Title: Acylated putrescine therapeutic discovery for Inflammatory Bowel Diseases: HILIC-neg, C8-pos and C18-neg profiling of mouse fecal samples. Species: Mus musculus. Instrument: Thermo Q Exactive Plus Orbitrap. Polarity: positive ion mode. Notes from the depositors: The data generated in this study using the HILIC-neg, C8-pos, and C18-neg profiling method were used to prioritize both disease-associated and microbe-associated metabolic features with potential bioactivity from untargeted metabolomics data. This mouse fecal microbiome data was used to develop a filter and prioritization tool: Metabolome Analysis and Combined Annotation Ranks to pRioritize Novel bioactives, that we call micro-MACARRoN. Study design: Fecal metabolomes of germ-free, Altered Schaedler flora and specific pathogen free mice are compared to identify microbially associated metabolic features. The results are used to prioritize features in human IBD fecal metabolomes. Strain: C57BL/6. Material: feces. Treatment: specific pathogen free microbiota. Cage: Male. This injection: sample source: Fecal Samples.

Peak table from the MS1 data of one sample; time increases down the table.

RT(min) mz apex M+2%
5.08 453.154 2.6e5 -
5.08 491.328 8.6e5 -
5.08 533.502 4.6e5 -
5.08 748.005 4.4e5 -
5.09 354.337 7.5e5 -
5.10 428.373 6.2e5 -
5.10 252.046 2.5e5 -
5.10 413.303 3.9e5 -
5.10 541.335 2.9e5 -
5.11 440.292 3.5e5 -
5.11 423.289 2.7e5 -
5.12 608.523 5.6e5 -
5.12 449.154 3.7e5 -
5.12 423.326 2.6e5 -
5.13 270.279 9.0e5 -
5.13 427.303 3.4e5 -
5.13 499.023 2.6e5 -
5.13 770.017 3.6e5 -
5.14 484.348 3.8e5 -
5.15 466.389 5.9e5 -
5.15 717.505 5.1e5 -
5.15 449.303 5.1e5 -
5.16 480.405 2.6e5 -
5.16 403.282 4.3e5 -
5.17 651.466 1.2e6 -
5.17 431.352 1.2e6 -
5.17 629.453 1.0e6 -
5.17 695.492 8.9e5 -
5.17 397.273 5.2e5 -
5.17 718.006 4.9e5 -
5.17 501.298 3.8e5 -
5.17 469.673 3.1e5 -
5.17 673.479 1.0e6 -
5.17 407.315 9.6e5 -
5.17 401.341 8.6e5 -
5.17 485.271 5.2e5 -
5.17 528.356 3.1e5 -
5.17 422.256 2.9e5 -
5.17 484.682 2.7e5 -
5.17 379.262 1.3e6 -
5.17 483.224 6.3e5 -
5.17 441.300 4.9e5 -
5.17 399.326 4.4e5 -
5.17 393.278 3.8e5 -
5.17 740.020 3.6e5 -
5.17 708.543 2.7e5 -
5.18 700.589 1.3e6 -
5.18 709.540 9.6e5 -
5.18 480.317 7.4e5 -
5.18 652.469 5.8e5 -
5.18 585.427 4.2e5 -
5.18 699.593 3.4e5 -
5.18 398.326 2.5e5 -
5.18 421.253 1.1e6 -
5.18 694.538 3.1e5 -
5.18 430.255 2.8e5 -
5.18 674.484 2.8e5 -
5.19 381.300 7.3e5 -
5.19 695.993 6.0e5 -
5.19 726.604 5.9e5 -
5.19 387.326 1.2e6 -
5.19 416.240 7.0e5 -
5.19 607.440 5.8e5 -
5.19 683.483 4.2e5 -
5.20 482.360 1.1e6 -
5.20 549.042 3.8e5 -
5.20 413.306 6.8e5 -
5.21 348.293 1.4e6 -
5.21 548.371 6.2e5 -
5.21 357.280 1.5e6 -
5.21 1043.789 1.1e6 -
5.21 707.503 1.1e6 -
5.21 669.547 8.1e5 -
5.22 712.514 1.4e6 -
5.22 760.533 1.1e6 -
5.22 443.315 1.0e6 -
5.22 495.307 8.9e5 -
5.22 709.510 8.3e5 -
5.22 338.341 1.0e6 -
5.24 685.029 1.5e6 -
5.24 494.369 1.4e6 -
5.24 1037.773 1.4e6 -
5.25 526.314 1.6e6 -
5.25 637.305 1.3e6 -
5.25 409.309 1.1e6 -
5.25 694.536 7.0e5 -
5.27 651.535 1.4e6 -
5.27 669.547 7.8e5 -
5.27 747.523 7.7e5 -
5.29 429.252 1.4e6 -
5.29 283.283 5.9e5 -
5.29 700.590 1.1e6 -
5.30 747.026 7.5e5 -
5.30 432.369 4.2e5 -
5.30 525.375 2.7e5 -
5.30 701.594 4.8e5 -
5.30 455.315 4.1e5 -
5.31 421.253 1.5e6 -
5.31 728.604 8.8e5 -
5.31 352.321 6.5e5 -
5.31 725.014 6.2e5 -
5.31 414.322 4.2e5 -
5.31 726.604 9.1e5 -
5.31 483.224 7.2e5 -
5.31 480.316 6.0e5 -
5.31 393.336 5.9e5 -
5.31 397.273 5.2e5 -
5.31 330.337 4.5e5 -
5.31 637.306 3.9e5 -
5.31 769.041 3.3e5 -
5.31 681.489 3.3e5 -
5.31 790.551 2.8e5 -
5.31 699.593 2.6e5 -
5.31 489.689 2.5e5 -
5.32 672.525 1.3e6 -
5.32 566.348 1.3e6 -
5.32 258.206 5.7e5 -
5.32 248.245 5.5e5 -
5.32 376.333 4.7e5 -
5.32 538.704 4.6e5 -
5.32 354.337 3.0e5 -
5.32 371.238 2.8e5 -
5.32 340.393 2.5e5 -
5.32 485.271 4.1e5 -
5.32 659.476 3.9e5 -
5.32 474.344 3.0e5 -
5.33 724.513 8.2e5 -
5.33 504.030 5.9e5 -
5.33 703.001 5.5e5 -
5.33 423.289 4.1e5 -
5.33 553.713 3.5e5 -
5.33 533.046 3.2e5 -
5.33 738.605 1.3e6 -
5.33 567.352 4.2e5 -
5.33 441.253 3.9e5 -
5.33 415.342 2.9e5 -
5.33 735.576 1.0e6 -
5.33 303.289 5.1e5 -
5.33 413.342 4.5e5 -
5.33 391.342 4.1e5 -
5.33 503.695 3.1e5 -
5.33 737.609 3.1e5 -
5.33 592.365 2.9e5 -
5.33 768.539 2.9e5 -
5.33 372.348 2.6e5 -
5.34 680.487 1.1e6 -
5.34 568.388 3.8e5 -
5.34 408.368 1.2e6 -
5.34 414.338 9.8e5 -
5.34 395.256 8.9e5 -
5.34 702.499 8.2e5 -
5.34 497.424 6.8e5 -
5.34 506.361 5.1e5 -
5.34 467.279 4.8e5 -
5.34 779.632 4.4e5 -
5.34 1055.809 3.5e5 -
5.34 329.247 2.6e5 -
5.35 655.488 8.9e5 -
5.35 754.619 8.9e5 -
5.35 658.473 7.3e5 -
5.35 364.342 6.9e5 -
5.35 399.327 5.6e5 -
5.35 742.565 5.4e5 -
5.35 465.317 4.5e5 -
5.35 347.315 3.6e5 -
5.35 720.554 2.7e5 -
5.35 508.377 6.2e5 -
5.35 675.487 3.6e5 -
5.35 579.509 2.5e5 -
5.36 636.460 3.6e5 -
5.36 1081.825 3.2e5 -
5.36 427.389 4.7e5 -
5.36 752.620 4.1e5 -
5.36 353.295 3.5e5 -
5.36 357.277 2.8e5 -
5.36 681.504 2.6e5 -
5.37 353.284 7.6e5 -
5.37 614.447 3.8e5 -
5.37 733.519 3.7e5 -
5.37 649.471 1.1e6 15
5.37 843.560 4.3e5 -
5.37 712.515 4.3e5 -
5.37 568.054 3.2e5 -
5.37 713.511 1.5e6 13
5.37 351.229 1.3e6 -
5.37 378.266 1.2e6 -
5.37 389.305 7.6e5 -
5.37 404.281 6.3e5 -
5.37 392.282 5.0e5 -
5.37 486.295 3.5e5 -
5.37 270.279 3.3e5 -
5.37 929.711 2.8e5 -
5.37 385.346 2.8e5 -
5.37 636.962 2.7e5 -
5.38 378.232 5.1e5 -
5.38 917.621 1.2e6 20
5.38 419.293 7.3e5 -
5.38 349.212 6.0e5 -
5.38 457.240 3.8e5 -
5.39 446.371 5.8e5 -
5.39 879.675 3.9e5 -
5.39 266.173 1.1e6 -
5.39 480.405 9.2e5 -
5.39 337.167 6.1e5 45
5.39 942.718 5.3e5 -
5.39 365.200 3.7e5 -
5.39 351.220 3.5e5 -
5.39 683.387 2.9e5 -
5.40 379.215 1.1e6 -
5.40 520.384 4.7e5 -
5.40 423.326 4.4e5 -
5.40 739.529 3.6e5 -
5.40 450.298 3.3e5 -
5.40 429.319 3.0e5 -
5.40 471.256 2.6e5 -
5.40 432.383 7.1e5 -
5.40 924.642 4.2e5 -
5.40 323.257 3.9e5 -
5.40 969.730 2.6e5 -
5.40 341.186 2.6e5 -
5.41 639.389 3.1e5 33
5.41 428.315 8.1e5 -
5.41 337.205 3.9e5 -
5.41 355.284 5.6e5 -
5.41 457.330 3.7e5 -
5.41 537.700 3.5e5 -
5.42 336.326 1.2e6 6
5.42 923.639 6.4e5 -
5.42 443.351 4.1e5 -
5.42 656.492 3.9e5 -
5.42 438.394 2.8e5 -
5.43 627.433 6.6e5 -
5.43 263.237 4.9e5 -
5.43 401.197 3.5e5 -
5.43 421.306 2.6e5 -
5.43 538.034 2.6e5 -
5.43 281.247 4.3e5 -
5.43 356.315 3.2e5 -
5.43 247.133 3.0e5 -
5.44 387.182 9.6e5 -
5.44 257.267 5.4e5 -
5.44 689.404 2.8e5 -
5.44 305.247 8.3e5 -
5.45 459.347 1.2e6 -
5.45 504.306 4.3e5 -
5.45 361.271 5.2e5 -
5.45 429.336 3.8e5 -
5.45 499.339 3.4e5 -
5.45 308.295 5.2e5 -
5.45 394.295 2.8e5 -
5.46 394.331 3.3e5 -
5.46 393.199 3.0e5 -
5.46 273.258 1.5e6 -
5.46 525.341 5.6e5 -
5.46 290.284 5.4e5 -
5.46 300.290 5.4e5 -
5.46 558.051 3.7e5 -
5.47 313.250 5.8e5 -
5.48 385.235 6.4e5 -
5.49 537.718 3.3e5 -
5.50 566.349 7.5e5 -
5.50 523.377 3.9e5 -
5.50 776.049 2.9e5 -
5.50 455.170 2.5e5 -
5.50 731.521 4.7e5 -
5.50 405.298 2.8e5 -
5.50 457.350 2.5e5 -
5.50 552.394 2.5e5 -
5.51 572.726 4.1e5 -
5.51 587.402 2.7e5 -
5.52 709.508 5.7e5 -
5.52 753.534 5.2e5 -
5.52 508.702 3.9e5 -
5.52 483.381 2.6e5 -
5.52 458.399 1.0e6 6
5.52 424.282 6.9e5 -
5.52 449.154 4.1e5 -
5.52 250.178 4.1e5 -
5.52 775.547 3.4e5 -
5.52 493.692 3.0e5 -
5.53 296.220 5.8e5 -
5.53 687.996 3.9e5 -
5.53 417.369 1.5e6 4
5.53 508.367 4.1e5 -
5.54 739.501 1.1e6 -
5.54 697.559 9.3e5 -
5.54 348.290 8.8e5 -
5.54 523.043 4.1e5 -
5.54 383.256 1.1e6 6
5.54 580.365 1.1e6 6
5.54 711.575 8.5e5 13
5.54 687.495 5.9e5 -
5.54 587.736 3.2e5 -
5.54 253.252 3.9e5 -
5.54 479.351 2.5e5 -
5.55 249.185 3.8e5 -
5.55 376.342 9.7e5 -
5.55 698.562 4.2e5 -
5.55 402.338 3.7e5 -
5.56 494.421 4.6e5 -
5.56 356.279 3.6e5 -
5.56 347.306 2.9e5 -
5.56 463.378 3.7e5 -
5.58 393.278 6.8e5 -
5.58 761.482 4.7e5 16
5.58 435.269 3.6e5 -
5.58 665.481 3.1e5 -
5.58 325.211 7.8e5 -
5.58 572.369 4.1e5 -
5.58 421.254 4.4e5 -
5.59 404.316 2.5e5 -
5.59 557.382 2.5e5 -
5.60 412.379 4.4e5 -
5.60 521.432 2.9e5 -
5.60 327.221 8.6e5 -
5.60 354.232 3.2e5 -
5.60 598.432 2.6e5 -
5.61 573.417 1.4e6 -
5.61 355.216 1.3e6 -
5.61 379.263 6.4e5 -
5.61 341.200 5.9e5 -
5.61 845.622 5.5e5 15
5.61 635.387 4.2e5 -
5.61 851.639 3.7e5 -
5.61 364.185 3.4e5 -
5.61 278.245 5.5e5 -
5.62 313.205 4.6e5 -
5.62 371.316 2.9e5 -
5.62 329.245 1.5e6 -
5.62 377.197 6.0e5 -
5.62 641.404 3.9e5 -
5.62 393.298 3.1e5 -
5.63 351.227 1.2e6 -
5.63 491.292 9.7e5 -
5.63 350.305 2.9e5 -
5.63 642.515 2.8e5 -
5.63 328.321 5.3e5 -
5.63 554.463 3.7e5 -
5.63 598.489 3.1e5 -
5.64 577.398 3.8e5 -
5.64 513.274 2.8e5 -
5.64 475.298 3.3e5 -
5.65 377.268 1.1e6 -
5.65 419.352 4.4e5 -
5.65 492.324 4.1e5 -
5.65 510.437 3.4e5 -
5.65 229.199 1.3e6 -
5.65 444.380 1.2e6 -
5.65 483.366 7.4e5 -
5.65 332.316 2.9e5 -
5.66 315.289 6.6e5 -
5.66 256.227 3.4e5 -
5.66 353.245 2.9e5 -
5.66 436.379 2.5e5 -
5.66 317.305 1.3e6 -
5.66 557.066 3.5e5 -
5.66 243.195 3.2e5 -
5.66 250.178 5.9e5 -
5.66 418.372 5.0e5 -
5.66 450.394 4.5e5 -
5.66 334.332 3.7e5 -
5.66 466.411 3.5e5 -
5.66 571.742 2.9e5 -
5.67 592.074 3.6e5 -
5.67 431.170 2.6e5 -
5.67 362.303 3.4e5 -
5.68 572.076 3.3e5 -
5.68 557.400 3.2e5 -
5.68 669.614 2.8e5 -
5.68 424.282 5.7e5 -
5.68 782.555 3.2e5 -
5.68 761.043 3.0e5 -
5.69 566.349 4.0e5 -
5.69 513.039 3.2e5 -
5.69 592.409 3.1e5 -
5.69 528.049 3.7e5 -
5.69 456.441 3.3e5 -
5.70 384.347 1.4e6 -
5.70 589.565 1.3e6 8
5.70 406.329 1.2e6 -
5.70 636.554 5.7e5 10
5.70 322.251 5.1e5 11
5.70 606.749 3.3e5 -
5.70 804.568 3.2e5 -
5.70 542.390 4.7e5 -
5.70 715.501 4.7e5 -
5.70 527.715 4.3e5 -
5.70 760.542 3.0e5 -
5.70 783.056 2.9e5 -
5.71 296.220 6.6e5 -
5.71 738.529 4.5e5 -
5.71 513.374 3.0e5 -
5.72 483.381 6.8e5 -
5.73 664.585 8.0e5 10
5.73 449.154 4.0e5 -
5.73 739.030 3.1e5 -
5.73 435.347 2.6e5 -
5.73 498.364 2.5e5 -
5.75 716.515 3.2e5 -
5.75 591.460 4.5e5 -
